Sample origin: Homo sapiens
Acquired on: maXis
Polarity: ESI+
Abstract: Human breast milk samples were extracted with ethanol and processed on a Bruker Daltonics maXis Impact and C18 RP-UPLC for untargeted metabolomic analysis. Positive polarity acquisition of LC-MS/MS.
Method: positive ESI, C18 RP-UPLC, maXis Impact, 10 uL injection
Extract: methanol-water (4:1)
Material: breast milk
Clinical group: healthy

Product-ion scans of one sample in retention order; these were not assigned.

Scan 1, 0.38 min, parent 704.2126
145.0489  5%, 163.0598  13%, 325.1128  6%,
353.0907  5%, 362.0957  39%, 365.1052  100%,
366.1089  6%

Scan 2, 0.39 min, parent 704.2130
145.0496  5%, 163.0596  15%, 325.1125  4%,
353.0910  6%, 362.0964  35%, 365.1053  100%,
366.1088  6%

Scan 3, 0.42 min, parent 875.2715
353.0936  5%, 362.0961  100%, 363.0984  8%,
533.1561  11%, 533.6584  5%

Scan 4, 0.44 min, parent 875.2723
353.0918  4%, 362.0969  100%, 363.0997  10%,
533.1548  12%, 533.6553  6%

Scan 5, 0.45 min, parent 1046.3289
163.0602  6%, 325.1140  5%, 362.0975  100%,
363.0985  8%, 365.1047  11%, 533.1532  43%,
533.6555  23%, 534.1592  5%

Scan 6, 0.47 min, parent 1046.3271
325.1145  6%, 343.1231  5%, 362.0968  100%,
363.0982  7%, 365.1047  13%, 533.1548  37%,
533.6555  19%, 534.1576  6%

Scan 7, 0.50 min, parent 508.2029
120.0804  100%, 121.0830  8%, 131.0496  6%,
149.0598  5%, 166.0857  68%, 167.0903  8%,
365.1078  12%

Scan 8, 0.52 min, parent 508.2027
120.0804  100%, 121.0833  10%, 131.0470  4%,
149.0596  5%, 166.0853  85%, 167.0887  9%,
365.1004  19%

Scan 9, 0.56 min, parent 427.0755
124.9883  4%, 152.0188  4%, 170.9969  20%,
177.0028  13%, 185.0119  14%, 189.0036  25%,
195.0168  5%, 203.0192  8%, 207.0198  15%,
213.0169  6%, 218.9897  4%, 219.0165  8%,
255.0495  5%, 261.0263  29%, 262.0296  5%,
267.0133  4%, 279.0389  100%, 297.0601  8%

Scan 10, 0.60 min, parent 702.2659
127.0404  5%, 145.0503  8%, 163.0598  39%,
272.0664  11%, 281.0699  9%, 325.1116  13%,
353.0907  14%, 362.0958  100%, 363.1003  8%,
365.1042  20%

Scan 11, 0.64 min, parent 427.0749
112.9958  8%, 140.9856  13%, 158.9969  16%,
177.0054  12%, 182.0376  7%, 189.0070  15%,
201.0071  7%, 213.0053  14%, 219.0167  12%,
220.0177  9%, 237.0269  12%, 259.9899  7%,
261.0260  62%, 279.0368  100%, 279.0935  7%,
321.0452  9%, 362.1005  8%, 365.0977  10%

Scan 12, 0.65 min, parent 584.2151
181.0741  6%, 229.0319  6%, 230.8669  5%,
261.0262  11%, 272.0690  6%, 279.0413  10%,
281.0798  6%, 313.2026  6%, 327.0113  6%,
329.0388  6%, 344.0932  11%, 362.0965  13%,
363.1171  6%, 365.1063  100%, 366.1254  11%,
378.0153  7%, 388.4085  6%, 427.0901  5%

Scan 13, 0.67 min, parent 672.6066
182.0354  10%, 191.0397  10%, 231.0109  6%,
263.0621  11%, 272.0625  35%, 279.0395  16%,
281.0691  7%, 321.0437  10%, 340.0235  8%,
351.0066  6%, 353.0901  21%, 362.0948  100%,
363.1035  11%, 365.1111  9%, 399.1013  6%,
465.0752  9%, 483.1075  8%, 484.1008  8%

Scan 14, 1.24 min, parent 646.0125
140.0719  8%, 149.0131  6%, 293.3094  6%,
362.9324  5%, 420.0473  8%, 432.8940  8%,
452.9144  6%, 459.8792  6%, 472.4700  8%,
482.5129  7%, 501.3151  5%, 521.4746  7%,
534.0545  8%, 542.0762  8%, 622.0276  12%,
624.0516  6%, 635.7137  6%, 644.0060  100%

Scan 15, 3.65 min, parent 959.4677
183.1494  40%, 189.1229  13%, 211.1451  27%,
212.1448  4%, 286.1755  100%, 287.1781  18%,
385.2429  6%, 830.3934  5%, 858.3896  4%,
858.9132  7%, 859.1527  4%

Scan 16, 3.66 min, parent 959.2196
87.0993  8%, 101.0732  7%, 183.1498  43%,
189.1229  17%, 211.1421  28%, 212.1443  9%,
286.1746  100%, 531.2928  8%, 540.7050  7%,
647.4431  9%, 728.7536  8%, 730.3507  7%,
788.3766  9%, 821.3752  7%, 830.3786  12%,
858.3896  8%, 858.8792  7%, 888.6946  9%

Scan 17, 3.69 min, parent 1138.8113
120.0810  6%, 168.0600  10%, 183.1499  31%,
189.1293  15%, 204.0815  8%, 211.1469  24%,
233.1626  13%, 286.1762  100%, 287.1781  13%,
385.2517  11%, 1003.5465  6%, 1038.2584  7%,
1067.2585  7%, 1067.5223  11%, 1067.7509  6%,
1068.2867  11%, 1075.5509  7%, 1138.8136  22%

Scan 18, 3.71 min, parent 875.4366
86.0980  4%, 129.1020  8%, 157.1327  40%,
158.1386  11%, 183.1491  38%, 185.1268  6%,
189.1205  11%, 211.1431  20%, 212.1476  7%,
244.0923  17%, 286.1760  100%, 287.1804  12%,
313.1885  4%, 385.2451  7%, 428.2176  8%,
521.7906  5%, 680.3218  6%, 714.3857  5%

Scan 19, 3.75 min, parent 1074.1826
183.1482  27%, 189.1248  6%, 204.0859  5%,
211.1424  20%, 244.0882  6%, 286.1757  100%,
287.1805  31%, 385.2475  13%, 774.9909  4%,
812.3479  9%, 839.8624  4%, 862.3959  4%,
868.3929  4%, 896.7532  5%, 940.4239  4%,
979.1473  5%, 979.4666  4%, 980.1379  5%

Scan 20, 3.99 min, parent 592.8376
84.0796  17%, 120.0779  29%, 129.1009  33%,
169.1362  18%, 171.1139  27%, 181.0945  20%,
198.1241  19%, 217.1328  29%, 226.1196  100%,
244.1643  33%, 245.1264  22%, 295.1484  15%,
296.1720  22%, 339.2009  19%, 410.1636  18%,
444.2474  18%, 507.2227  28%, 582.3651  42%

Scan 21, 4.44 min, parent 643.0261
151.0064  62%, 158.9671  56%, 285.9646  78%,
299.9608  68%, 302.9303  59%, 328.1731  57%,
363.4019  57%, 413.9676  59%, 419.8598  63%,
465.9464  57%, 481.0206  67%, 490.0373  67%,
508.2209  68%, 521.0215  58%, 582.0405  76%,
602.0273  66%, 607.3529  64%, 620.8760  100%

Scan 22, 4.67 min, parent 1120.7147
169.0964  54%, 183.1477  58%, 211.1449  77%,
226.1168  100%, 233.1305  51%, 245.1302  44%,
268.1665  60%, 318.1474  47%, 340.1648  34%,
367.2340  57%, 410.2419  60%, 453.2445  50%,
473.2422  34%, 480.3185  49%, 578.2996  29%,
925.4818  33%, 1037.5466  41%, 1038.0504  35%

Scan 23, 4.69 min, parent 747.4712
86.0951  28%, 136.0733  37%, 169.0965  18%,
183.1493  28%, 198.1279  19%, 211.1440  51%,
226.1180  100%, 227.1037  20%, 233.1259  27%,
245.1288  37%, 248.1600  24%, 261.0899  23%,
268.1676  22%, 318.1413  25%, 340.1596  35%,
437.2184  30%, 453.2448  24%, 578.3112  23%

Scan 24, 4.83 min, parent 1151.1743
169.0953  41%, 183.1494  48%, 211.1427  52%,
217.1332  31%, 226.1188  100%, 233.1266  32%,
245.1309  46%, 261.1211  34%, 268.1656  49%,
324.2267  31%, 340.1627  39%, 410.2360  53%,
473.2374  33%, 566.3298  45%, 578.2941  35%,
584.3012  39%, 584.8099  31%, 677.3979  30%

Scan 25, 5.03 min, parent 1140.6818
183.1494  52%, 198.1238  12%, 211.1447  44%,
226.1169  100%, 245.1265  16%, 268.1646  25%,
323.1722  15%, 327.1644  12%, 340.1630  16%,
354.1773  22%, 388.1642  14%, 410.2435  12%,
436.2565  21%, 470.2440  14%, 480.3131  12%,
511.2864  16%, 624.3721  15%, 716.3575  12%

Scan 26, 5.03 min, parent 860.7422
129.1014  18%, 183.1479  53%, 197.1272  13%,
198.1236  23%, 211.1436  35%, 217.1344  16%,
226.1179  100%, 226.1557  16%, 227.1210  13%,
323.1719  17%, 327.1660  14%, 354.1751  26%,
507.2239  23%, 598.3008  14%, 624.3712  17%,
640.3721  20%, 663.4161  13%, 753.4440  14%

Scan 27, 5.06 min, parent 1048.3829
115.0864  21%, 183.1495  61%, 197.1269  19%,
198.1236  22%, 211.1458  30%, 226.1175  100%,
323.1685  20%, 325.1872  19%, 327.1679  28%,
339.2007  20%, 354.1733  25%, 436.2521  34%,
452.2816  19%, 453.2473  19%, 454.2544  18%,
511.2866  21%, 598.3046  18%, 624.3721  25%

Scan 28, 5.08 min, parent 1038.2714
120.0812  22%, 169.0969  21%, 183.1488  51%,
198.1252  28%, 211.1454  78%, 217.1301  27%,
226.1180  100%, 227.1133  27%, 282.1808  21%,
340.1620  22%, 354.1812  22%, 410.2375  29%,
436.2561  30%, 453.2475  29%, 459.2288  23%,
470.2436  29%, 578.2928  20%, 598.2987  22%

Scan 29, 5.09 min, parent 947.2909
136.0736  12%, 183.1498  33%, 198.1222  20%,
211.1455  30%, 226.1189  100%, 233.1265  12%,
243.1102  12%, 245.1294  22%, 268.1607  15%,
323.1707  26%, 324.2277  13%, 340.1902  11%,
354.1804  14%, 436.2595  14%, 453.2465  14%,
507.2308  19%, 578.2966  19%, 624.3690  16%

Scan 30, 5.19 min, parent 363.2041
183.0688  10%, 201.0763  6%, 205.9955  4%,
219.0889  35%, 234.9484  5%, 237.1015  100%,
238.1041  8%, 255.1094  18%

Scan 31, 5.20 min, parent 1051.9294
155.1178  29%, 169.1332  25%, 183.1498  38%,
197.1258  22%, 203.1230  37%, 211.1436  50%,
226.1177  100%, 226.1556  18%, 323.1711  21%,
327.1680  19%, 354.1791  24%, 436.2585  26%,
507.2256  16%, 511.2894  21%, 598.3038  18%,
624.3677  24%, 697.3624  19%, 836.5131  16%

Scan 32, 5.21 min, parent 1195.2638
183.1499  48%, 211.1431  54%, 226.1192  100%,
268.1302  82%, 286.1393  40%, 323.1719  43%,
327.1666  50%, 363.2034  23%, 371.2254  37%,
381.2122  53%, 399.2187  41%, 436.2513  34%,
507.2224  27%, 511.2892  49%, 598.3121  33%,
1059.6370  25%, 1060.6073  31%, 1143.6453  37%

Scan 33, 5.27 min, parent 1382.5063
169.1002  28%, 183.1473  31%, 211.1455  39%,
226.1170  41%, 244.1664  39%, 268.1648  58%,
282.1810  27%, 367.2358  33%, 410.2394  47%,
480.3225  34%, 566.3246  27%, 736.3713  33%,
961.4816  41%, 1284.6986  38%, 1285.6959  29%,
1363.7247  100%, 1364.7234  60%, 1365.7395  34%

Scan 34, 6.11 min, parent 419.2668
211.1009  11%, 229.1106  17%, 247.1214  63%,
248.1253  4%, 265.1321  100%, 266.1354  9%,
283.1429  11%

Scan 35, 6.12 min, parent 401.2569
211.1009  15%, 229.1102  17%, 247.1214  61%,
248.1230  5%, 249.1544  4%, 265.1321  100%,
266.1349  10%, 283.1435  7%

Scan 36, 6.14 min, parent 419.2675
211.0994  14%, 229.1109  19%, 247.1211  57%,
248.1249  6%, 265.1318  100%, 266.1364  9%,
283.1424  13%, 419.2667  4%

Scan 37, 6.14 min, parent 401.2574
211.0992  12%, 229.1119  16%, 247.1219  60%,
249.1552  5%, 265.1316  100%, 266.1354  7%,
283.1422  14%

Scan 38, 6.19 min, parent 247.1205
124.0882  7%, 133.0143  6%, 135.0630  8%,
148.0800  7%, 151.0379  6%, 189.0417  7%,
192.9712  8%, 211.1001  28%, 229.1116  35%,
229.1962  6%, 230.1133  6%, 233.0993  7%,
245.1073  6%, 247.1216  100%

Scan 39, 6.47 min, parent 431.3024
131.0010  68%, 149.0134  34%, 167.0218  53%,
203.1126  52%, 223.0477  98%, 239.1317  14%,
257.1432  26%, 257.2113  17%, 275.1524  100%,
276.1570  14%, 293.1631  48%, 294.1935  40%,
294.6987  14%, 311.1721  14%, 331.1798  63%,
332.1819  16%, 349.1882  68%, 350.1903  20%

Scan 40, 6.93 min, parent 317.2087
239.1318  28%, 257.1431  20%, 258.1402  4%,
261.1042  5%, 275.1526  100%, 276.1545  17%,
277.1587  4%, 277.1865  6%, 293.1625  41%,
294.1668  5%

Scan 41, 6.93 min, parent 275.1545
82.9816  2%, 110.9721  1%, 113.0285  2%,
145.0115  2%, 151.0235  2%, 167.0216  2%,
192.0631  1%, 195.0683  2%, 197.0840  2%,
223.1495  4%, 239.1303  27%, 240.1355  5%,
241.1658  2%, 243.0502  2%, 257.1419  35%,
258.1469  8%, 275.1519  100%

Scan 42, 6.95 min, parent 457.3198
239.1326  11%, 257.1423  24%, 275.1525  100%,
276.1550  11%, 277.1836  5%, 293.1632  37%,
294.1670  5%

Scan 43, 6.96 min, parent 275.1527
84.9594  2%, 146.9963  1%, 193.0759  2%,
197.0817  1%, 223.1578  1%, 239.1333  26%,
240.1329  6%, 241.1430  2%, 257.1424  26%,
258.1418  3%, 258.1757  1%, 259.1435  1%,
273.1413  1%, 275.1521  100%

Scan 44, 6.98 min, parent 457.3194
239.1302  12%, 257.1416  25%, 275.1520  100%,
276.1553  12%, 277.1846  4%, 293.1626  39%,
294.1666  5%, 311.1738  5%

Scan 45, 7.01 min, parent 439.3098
201.1893  4%, 239.1310  20%, 257.1419  16%,
275.1525  100%, 276.1592  11%, 293.1635  41%,
294.1661  6%

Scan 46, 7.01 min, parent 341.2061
105.0624  7%, 116.9716  6%, 130.9603  5%,
133.0658  6%, 138.9902  5%, 139.0092  8%,
140.9857  6%, 159.0366  6%, 174.9957  7%,
189.0020  16%, 189.0966  7%, 221.0505  6%,
239.1308  10%, 257.1388  12%, 275.1529  100%,
293.1624  36%, 339.2284  7%, 341.2042  30%

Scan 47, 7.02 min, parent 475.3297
239.1341  9%, 257.1429  25%, 275.1531  100%,
276.1584  9%, 277.1515  4%, 293.1630  40%,
294.1626  4%

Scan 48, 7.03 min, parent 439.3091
239.1315  19%, 257.1411  24%, 275.1525  100%,
276.1562  14%, 277.1579  4%, 293.1628  46%,
294.1670  5%

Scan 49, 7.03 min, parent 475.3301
239.1322  14%, 257.1415  20%, 275.1521  100%,
276.1562  15%, 293.1625  38%, 294.1702  9%,
457.3191  6%

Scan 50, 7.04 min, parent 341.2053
84.9625  6%, 116.9695  12%, 136.9554  7%,
140.0073  6%, 142.9979  7%, 146.9931  10%,
148.9589  7%, 174.9911  6%, 177.0085  8%,
189.0051  6%, 239.1314  11%, 257.1416  13%,
275.1514  100%, 276.1570  24%, 281.1420  8%,
293.1596  12%, 339.2205  6%, 341.2104  21%

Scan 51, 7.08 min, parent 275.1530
95.0442  2%, 104.9969  2%, 116.9805  2%,
130.9998  2%, 147.0343  2%, 153.0853  2%,
159.1228  2%, 173.0166  2%, 175.0263  2%,
188.1356  2%, 190.9737  2%, 228.0291  2%,
238.1153  2%, 239.1319  17%, 240.1352  2%,
257.1411  34%, 258.1489  5%, 275.1528  100%

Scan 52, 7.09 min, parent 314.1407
79.0540  7%, 130.0773  6%, 131.0076  8%,
134.9714  5%, 143.9965  9%, 149.0588  5%,
151.0199  6%, 157.0210  6%, 174.9838  6%,
218.0315  5%, 239.1282  23%, 253.0899  5%,
255.1741  6%, 257.1453  35%, 271.0970  7%,
275.1508  100%, 276.1618  9%, 293.1630  43%

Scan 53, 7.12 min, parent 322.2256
95.0841  5%, 103.0230  5%, 112.0272  21%,
119.0017  4%, 128.9854  4%, 131.0020  39%,
149.0109  32%, 153.0033  5%, 167.0220  55%,
185.0328  5%, 211.2031  5%, 223.0479  52%,
247.2308  4%, 267.1618  20%, 285.1728  33%,
285.2468  7%, 303.1833  100%, 304.1872  20%

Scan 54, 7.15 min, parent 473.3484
112.0278  45%, 131.0001  11%, 149.0112  16%,
167.0231  29%, 211.2044  10%, 217.1285  34%,
223.0488  100%, 267.1639  14%, 285.1754  16%,
303.1829  57%, 304.1910  9%, 321.1930  9%,
322.2274  19%, 322.7286  9%, 359.2062  19%,
360.2146  9%, 377.2186  26%, 378.2270  7%

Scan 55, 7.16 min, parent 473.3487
112.0288  53%, 131.0002  18%, 149.0111  18%,
167.0210  23%, 185.0337  9%, 211.2105  8%,
217.1253  30%, 223.0492  100%, 224.0468  6%,
267.1639  11%, 285.1755  26%, 303.1806  58%,
304.1864  11%, 321.1945  14%, 322.2268  19%,
359.2108  21%, 377.2278  21%, 433.2451  7%

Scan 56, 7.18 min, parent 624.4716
322.2261  4%, 325.2349  35%, 477.9889  4%,
540.0063  13%, 558.0167  4%, 622.0289  100%

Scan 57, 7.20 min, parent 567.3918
265.1440  7%, 267.1631  28%, 268.1671  5%,
283.1585  25%, 284.1598  5%, 285.1725  27%,
301.1683  42%, 302.1701  13%, 303.1840  100%,
304.1889  15%, 305.1875  4%, 321.1921  19%,
322.1979  5%, 341.1978  4%, 357.1901  4%,
359.2061  12%, 567.3917  20%

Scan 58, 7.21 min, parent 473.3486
112.0277  36%, 131.0014  18%, 149.0110  26%,
167.0225  52%, 217.1287  43%, 223.0484  100%,
226.1309  13%, 267.1619  21%, 285.1736  32%,
303.1836  99%, 304.1889  17%, 321.1925  14%,
322.2254  36%, 322.7289  17%, 359.2088  54%,
360.2130  12%, 377.2217  36%, 378.2201  14%

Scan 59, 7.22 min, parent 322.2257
95.0881  9%, 109.1003  8%, 131.0010  27%,
149.0123  18%, 153.0041  5%, 167.0228  33%,
185.0338  8%, 211.2040  7%, 223.0494  21%,
224.0462  6%, 267.1638  35%, 285.1740  40%,
285.2429  10%, 286.1783  8%, 303.1830  100%,
304.1864  27%, 305.1825  8%, 307.1652  6%

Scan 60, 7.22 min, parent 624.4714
217.1272  24%, 223.0485  8%, 226.1326  4%,
303.1851  6%, 322.2256  51%, 322.7270  18%,
323.2293  5%, 325.2344  100%, 326.2386  7%,
359.2099  10%, 377.2206  5%, 540.0063  6%,
622.0283  45%

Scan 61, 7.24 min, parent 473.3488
112.0278  21%, 131.0011  21%, 149.0120  30%,
167.0216  35%, 217.1279  43%, 223.0492  81%,
267.1650  13%, 285.1745  27%, 285.2438  8%,
286.1714  7%, 303.1839  100%, 304.1858  13%,
321.1938  17%, 322.2253  48%, 322.7283  13%,
359.2090  45%, 360.2118  11%, 377.2206  43%

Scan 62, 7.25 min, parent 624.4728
217.1266  21%, 223.0487  7%, 303.1844  6%,
322.2257  37%, 322.7266  16%, 325.2344  100%,
326.2369  7%, 359.2107  9%, 377.2206  6%,
477.9915  4%, 540.0047  11%, 558.0156  5%,
622.0294  80%

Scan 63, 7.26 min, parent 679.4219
267.1572  7%, 285.1729  23%, 285.2486  4%,
303.1843  100%, 304.1870  16%, 321.1943  19%,
341.1987  22%, 359.2097  37%, 360.2152  5%,
375.2502  25%, 376.2522  9%, 377.1725  7%,
377.2239  13%, 395.1847  6%, 413.1995  5%,
551.4042  7%, 569.4098  18%, 570.4115  6%

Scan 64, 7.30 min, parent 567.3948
267.1650  16%, 283.1600  26%, 285.1726  29%,
285.2262  6%, 286.1849  6%, 293.1748  7%,
301.1715  26%, 302.1771  6%, 303.1833  100%,
304.1879  20%, 311.1909  12%, 321.2038  16%,
322.1993  8%, 329.1978  19%, 341.2039  11%,
359.2026  13%, 450.1437  6%, 567.3991  18%

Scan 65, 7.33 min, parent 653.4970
217.1326  4%, 325.2350  100%, 326.2384  18%,
351.2503  64%, 352.2533  15%

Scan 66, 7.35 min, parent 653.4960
315.1590  7%, 325.2350  100%, 326.2408  16%,
327.2381  4%, 351.2515  69%, 352.2546  19%

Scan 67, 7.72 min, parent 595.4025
317.1783  88%, 318.1799  16%, 335.1894  100%,
336.1916  24%

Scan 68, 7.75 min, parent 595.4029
317.1783  65%, 318.1812  14%, 335.1883  100%,
336.1926  21%

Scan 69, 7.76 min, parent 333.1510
109.0976  6%, 152.9891  7%, 157.0166  8%,
165.0005  8%, 166.9945  8%, 174.9890  7%,
179.0209  7%, 185.0100  8%, 189.0029  10%,
199.0254  9%, 209.0780  6%, 214.9974  6%,
255.0771  8%, 266.0810  8%, 303.1780  8%,
317.1781  100%, 331.1280  7%, 333.1516  17%

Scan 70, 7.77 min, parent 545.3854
105.0349  4%, 187.0593  4%, 317.1785  100%,
318.1812  10%, 335.1884  87%, 336.1909  16%,
337.1928  5%, 353.2017  4%

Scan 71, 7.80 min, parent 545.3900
317.1804  72%, 318.1842  16%, 335.1884  100%,
336.1934  15%, 337.2130  5%

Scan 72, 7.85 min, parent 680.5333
112.0274  6%, 223.0490  5%, 231.1426  24%,
350.2568  30%, 350.7585  12%, 353.2655  100%,
354.2688  9%

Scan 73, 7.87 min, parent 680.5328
112.0278  7%, 223.0480  5%, 231.1420  21%,
350.2564  29%, 350.7580  12%, 353.2652  100%,
354.2678  7%

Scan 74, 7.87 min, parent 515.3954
112.0277  68%, 131.0004  16%, 149.0120  12%,
167.0238  19%, 223.0491  100%, 224.0537  14%,
231.1423  67%, 241.0573  9%, 295.1906  22%,
313.2043  18%, 331.2165  63%, 332.2214  14%,
349.2220  13%, 350.2565  35%, 350.7558  13%,
387.2405  48%, 388.2403  14%, 405.2532  24%
